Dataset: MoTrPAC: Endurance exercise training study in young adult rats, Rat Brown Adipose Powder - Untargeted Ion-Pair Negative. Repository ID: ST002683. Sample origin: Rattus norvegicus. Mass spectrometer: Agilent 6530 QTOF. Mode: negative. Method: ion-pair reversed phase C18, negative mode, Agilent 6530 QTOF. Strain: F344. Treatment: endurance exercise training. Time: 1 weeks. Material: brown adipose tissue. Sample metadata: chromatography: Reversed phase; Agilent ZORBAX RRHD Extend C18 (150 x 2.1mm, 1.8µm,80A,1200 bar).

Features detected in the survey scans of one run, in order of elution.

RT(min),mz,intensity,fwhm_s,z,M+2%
11.31,546.075,7.0e3,7,2,-
11.31,1104.149,4.3e3,5,2,-
11.31,1108.623,2.5e3,6,2,-
11.31,1131.102,2.3e3,7,1,-
11.34,59.014,1.1e4,8,-,-
11.36,940.622,7.4e3,5,2,-
11.36,1014.151,6.0e3,6,-,-
11.36,951.613,2.8e3,5,1,-
11.36,945.598,2.2e3,4,-,-
11.39,1171.644,8.7e3,5,2,-
11.39,1182.634,8.2e3,6,2,-
11.39,852.141,8.0e3,6,1,11
11.39,382.549,5.6e3,6,2,-
11.39,799.082,3.1e3,6,1,-
11.39,867.045,2.9e3,8,-,-
11.41,999.317,5.3e3,7,1,-
11.41,1193.624,4.2e3,5,2,-
11.41,798.093,2.8e3,8,-,-
11.41,889.026,2.6e3,7,1,-
11.44,399.321,6.1e3,8,1,-
11.44,1064.997,5.3e3,5,1,-
11.44,402.296,5.3e3,9,1,-
11.44,339.300,3.1e3,9,1,-
11.44,1149.976,3.0e3,5,-,-
11.49,915.076,8.8e3,6,1,-
11.49,937.058,7.4e3,6,1,15
11.49,1107.013,3.1e3,6,1,18
11.49,866.121,2.3e3,4,-,-
11.51,852.094,9.1e3,5,1,12
11.51,1022.035,4.8e3,6,1,-
11.51,780.122,2.5e3,7,1,-
11.51,1191.990,2.4e3,6,-,-
11.52,1055.348,3.8e3,5,1,21
11.54,372.214,1.2e4,6,1,6
11.54,366.266,1.1e4,6,1,-
11.56,836.149,2.5e3,6,1,-
11.56,910.148,2.4e3,7,1,-
11.57,637.287,2.4e3,6,-,-
11.59,866.159,6.9e3,6,1,16
11.59,818.013,4.1e3,10,2,-
11.61,719.907,2.2e3,37,-,-
11.64,1166.151,2.8e3,8,1,-
11.66,1144.170,6.6e3,6,1,20
11.66,560.592,3.0e3,7,-,-
11.66,343.260,2.5e3,6,-,-
11.69,168.989,6.7e3,5,-,-
11.69,477.185,6.5e3,5,-,-
11.69,357.312,3.0e3,9,-,-
11.72,634.929,2.5e3,27,-,-
11.74,784.149,5.9e3,6,1,-
11.77,756.184,3.1e3,6,1,-
11.77,485.335,2.6e3,6,1,-
11.79,201.023,6.2e3,5,-,-
11.81,339.302,1.0e4,7,1,-
11.82,725.117,8.1e3,8,2,-
11.84,822.134,3.3e3,6,1,-
11.84,259.002,2.7e3,5,-,-
11.91,244.986,4.7e3,10,-,-
11.97,741.809,4.9e3,25,-,-
11.97,357.312,3.2e3,9,1,-
11.97,276.993,2.3e3,11,-,-
11.99,316.921,6.6e3,37,-,-
11.99,656.832,6.0e3,30,-,-
11.99,343.260,3.7e3,10,1,-
11.99,996.742,3.7e3,22,-,-
11.99,1081.721,3.0e3,21,-,-
12.01,571.854,5.8e3,29,-,-
12.01,826.787,5.0e3,25,-,-
12.01,911.764,4.0e3,23,-,-
12.01,180.990,2.8e3,10,-,-
12.02,1166.698,2.3e3,18,-,-
12.04,143.992,3.2e3,8,-,-
12.06,141.017,4.0e3,8,-,-
12.06,990.724,3.3e3,5,-,-
12.06,390.000,2.3e3,6,-,-
12.06,545.016,2.2e3,6,-,-
12.07,299.007,5.6e3,11,-,-
12.07,463.016,3.9e3,12,-,-
12.09,377.966,2.7e3,4,-,-
12.11,219.978,7.4e3,11,-,-
12.11,222.953,4.4e3,10,-,-
12.11,383.985,3.9e3,13,-,-
12.11,301.981,3.9e3,11,-,-
12.11,465.988,3.6e3,7,-,-
12.11,377.970,2.5e3,10,-,-
12.12,217.004,9.3e3,12,-,-
12.12,432.272,6.5e3,9,1,-
12.12,565.838,5.0e3,25,-,-
12.12,381.011,4.7e3,15,1,21
12.12,480.860,4.3e3,22,-,-
12.12,374.994,3.4e3,7,-,-
12.12,644.799,2.7e3,14,-,-
12.12,456.997,2.7e3,7,-,-
12.12,814.752,2.5e3,12,-,-
12.12,729.774,2.3e3,15,-,-
12.12,474.843,2.2e3,10,-,-
12.14,559.821,2.6e3,10,-,-
12.16,395.883,6.4e3,23,-,-
12.16,310.905,5.1e3,13,-,-
12.17,858.132,8.0e3,6,1,-
12.17,889.062,3.7e3,5,1,-
12.17,770.200,3.3e3,6,1,-
12.17,899.730,2.6e3,12,-,-
12.21,735.792,3.8e3,27,-,-
12.24,650.815,4.5e3,26,-,-
12.26,389.242,4.6e3,8,1,-
12.29,848.150,4.0e3,6,1,-
12.31,430.330,3.7e3,6,1,-
12.31,386.231,2.5e3,6,-,-
12.34,820.770,4.2e3,26,-,-
12.34,262.979,2.2e3,7,-,-
12.36,210.151,5.9e3,5,-,-
12.36,1075.703,2.9e3,17,-,-
12.37,311.123,2.2e3,7,-,-
12.39,408.057,3.4e3,5,-,-
12.41,905.747,3.2e3,50,-,-
12.46,872.146,5.9e3,8,1,19
12.47,414.260,9.5e3,6,1,-
12.47,924.125,3.5e3,6,1,-
12.47,1009.102,2.5e3,7,1,-
12.47,1094.079,2.3e3,7,1,-
12.49,405.229,2.3e3,6,-,-
12.57,294.983,3.0e3,5,-,-
12.62,495.029,2.6e3,20,1,72
12.64,514.283,6.5e3,10,-,-
12.66,597.247,6.1e3,6,1,-
12.66,510.254,3.4e3,6,-,-
12.66,760.478,3.1e3,6,1,-
12.66,682.224,2.7e3,6,-,-
12.67,484.376,3.1e3,6,-,-
12.67,454.052,2.9e3,6,-,-
12.67,595.023,2.2e3,17,-,-
12.69,391.005,2.2e3,45,-,-
12.71,595.032,2.4e3,8,-,-
12.72,525.281,4.8e3,5,1,-
12.72,509.026,2.9e3,14,-,-
12.74,469.029,3.2e3,18,1,48
12.74,465.020,2.5e3,18,-,-
12.74,561.027,2.4e3,13,-,-
12.76,392.187,3.8e3,6,1,-
12.76,330.194,2.7e3,5,-,-
12.76,423.012,2.6e3,36,-,-
12.76,549.024,2.3e3,21,-,-
12.76,405.016,2.2e3,51,-,-
12.77,329.191,5.7e3,6,-,-
12.77,455.020,2.4e3,25,-,-
12.77,519.033,2.4e3,7,-,-
12.77,509.032,2.4e3,20,-,-
12.77,563.027,2.4e3,7,1,-
12.79,631.033,2.3e3,18,-,-
12.81,593.036,2.5e3,10,-,-
12.84,637.039,3.0e3,23,-,-
12.84,465.028,2.7e3,4,-,-
12.84,505.025,2.3e3,17,-,-
12.84,451.030,2.3e3,19,-,-
12.86,864.181,1.2e4,6,1,15
12.86,886.163,3.5e3,7,1,-
12.86,519.028,3.1e3,5,-,-
12.86,571.038,2.5e3,10,-,-
12.86,529.034,2.4e3,6,-,-
12.86,523.027,2.3e3,5,-,-
12.86,419.025,2.2e3,28,-,-
12.87,431.288,2.2e3,7,-,-
12.89,651.043,2.9e3,11,-,-
12.89,599.030,2.9e3,20,-,-
12.89,647.037,2.6e3,16,-,-
12.90,455.016,3.3e3,36,-,-
12.90,673.038,2.9e3,14,-,-
12.90,603.029,2.9e3,12,-,-
12.90,449.022,2.4e3,29,-,-
12.92,513.025,3.1e3,46,-,-
12.94,521.021,2.8e3,11,-,-
12.94,587.032,2.7e3,19,-,-
12.94,437.020,2.6e3,29,-,-
12.94,701.035,2.2e3,12,-,-
12.95,595.027,3.4e3,16,-,-
12.95,649.028,2.8e3,16,-,-
12.95,507.031,2.6e3,7,-,-
12.95,477.020,2.6e3,10,-,-
12.95,733.035,2.3e3,16,-,-
12.95,739.028,2.3e3,10,-,-
12.97,635.043,2.6e3,7,-,-
12.99,499.017,3.4e3,71,-,-
12.99,349.239,3.1e3,5,-,-
12.99,527.021,3.0e3,10,-,-
13.00,558.329,6.4e3,5,1,-
13.00,428.277,3.5e3,6,-,-
13.00,440.226,2.8e3,5,-,-
13.00,555.354,2.5e3,4,-,-
13.02,469.025,3.2e3,22,-,-
13.02,495.022,3.1e3,34,-,-
13.02,543.035,2.7e3,19,-,-
13.02,719.046,2.3e3,18,-,-
13.04,685.037,2.6e3,17,-,-
13.04,441.007,2.3e3,41,-,-
13.05,621.033,3.2e3,25,-,-
13.05,629.041,3.1e3,6,-,-
13.05,501.025,3.0e3,25,-,-
13.05,715.047,2.7e3,11,-,-
13.05,459.013,2.3e3,19,-,-
